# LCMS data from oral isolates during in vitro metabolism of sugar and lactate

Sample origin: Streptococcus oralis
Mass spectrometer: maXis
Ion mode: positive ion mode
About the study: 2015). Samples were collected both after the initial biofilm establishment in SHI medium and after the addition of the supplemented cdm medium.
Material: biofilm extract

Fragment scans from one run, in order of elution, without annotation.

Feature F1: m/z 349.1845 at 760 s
++++ above 70% of base peak at m/z 349.1825.
++ 10-30% at m/z 311.2354 / 158.1095.
+ below 10% at m/z 135.1141 / 306.2510 / 246.2248 / 306.9961 / 265.1531 / 307.2646 / 347.2870.

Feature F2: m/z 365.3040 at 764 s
++++ above 70% of base peak at m/z 365.2991.
++ 10-30% at m/z 306.2712 / 329.6679 / 252.8739 / 363.2491 / 348.3617.
+ below 10% at m/z 159.1171 / 136.1060 / 255.2165 / 323.2351.

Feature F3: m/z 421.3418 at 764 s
++++ above 70% of base peak at m/z 421.3421.
++ 10-30% at m/z 172.1140 / 226.9488 / 254.2514 / 400.0853 / 116.0567 / 419.8125 / 338.8734 / 281.2101 / 359.1831.

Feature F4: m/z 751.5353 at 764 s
++++ above 70% of base peak at m/z 751.5379.
++ 10-30% at m/z 226.9510 / 495.3025 / 164.0069 / 523.3309 / 123.1160 / 366.3091 / 613.5508 / 285.2471 / 444.2365.

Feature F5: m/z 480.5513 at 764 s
++++ above 70% of base peak at m/z 480.5481.
++ 10-30% at m/z 439.1308 / 478.3294.
+ below 10% at m/z 181.1202 / 220.9604 / 257.2697 / 116.0524 / 478.1227 / 448.1841 / 256.3038.

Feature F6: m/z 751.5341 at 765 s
++++ above 70% of base peak at m/z 751.5348.
++ 10-30% at m/z 226.9475 / 216.9152 / 557.9111 / 135.0030.
+ below 10% at m/z 241.0782 / 365.1406 / 265.2545 / 294.9401 / 589.4908.

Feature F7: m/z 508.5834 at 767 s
++++ above 70% of base peak at m/z 508.5803.
++ 10-30% at m/z 506.4611 / 391.0801 / 374.9021 / 259.1178 / 226.9368 / 351.1976 / 384.0747 / 200.9543 / 256.3000.

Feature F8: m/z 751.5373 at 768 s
++++ above 70% of base peak at m/z 751.5298.
++ 10-30% at m/z 495.2926 / 164.0129 / 285.2449 / 469.2756 / 496.2973 / 341.2651 / 368.2082.
+ below 10% at m/z 226.9535 / 388.8480.

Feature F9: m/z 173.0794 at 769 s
++++ above 70% of base peak at m/z 173.0783.
++ 10-30% at m/z 127.0736.
+ below 10% at m/z 134.0935 / 125.9610 / 159.0995 / 146.0924.

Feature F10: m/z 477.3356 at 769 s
++++ above 70% of base peak at m/z 477.3316.
+++ 30-70% at m/z 475.3238.
++ 10-30% at m/z 271.9923 / 242.2620 / 135.0030 / 240.2622 / 242.2731 / 270.3145 / 440.4986 / 232.0569.

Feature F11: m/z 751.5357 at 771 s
++++ above 70% of base peak at m/z 751.5281.
++ 10-30% at m/z 495.2813 / 589.4719.
+ below 10% at m/z 352.8217 / 651.0894 / 184.0782 / 496.2990 / 672.8969 / 120.9679 / 393.2990.

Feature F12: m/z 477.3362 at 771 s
++++ above 70% of base peak at m/z 477.3351 / 475.3173.
++ 10-30% at m/z 226.9524 / 440.3102 / 371.7681 / 205.1856 / 474.4061 / 475.5104 / 408.9428 / 129.9862.
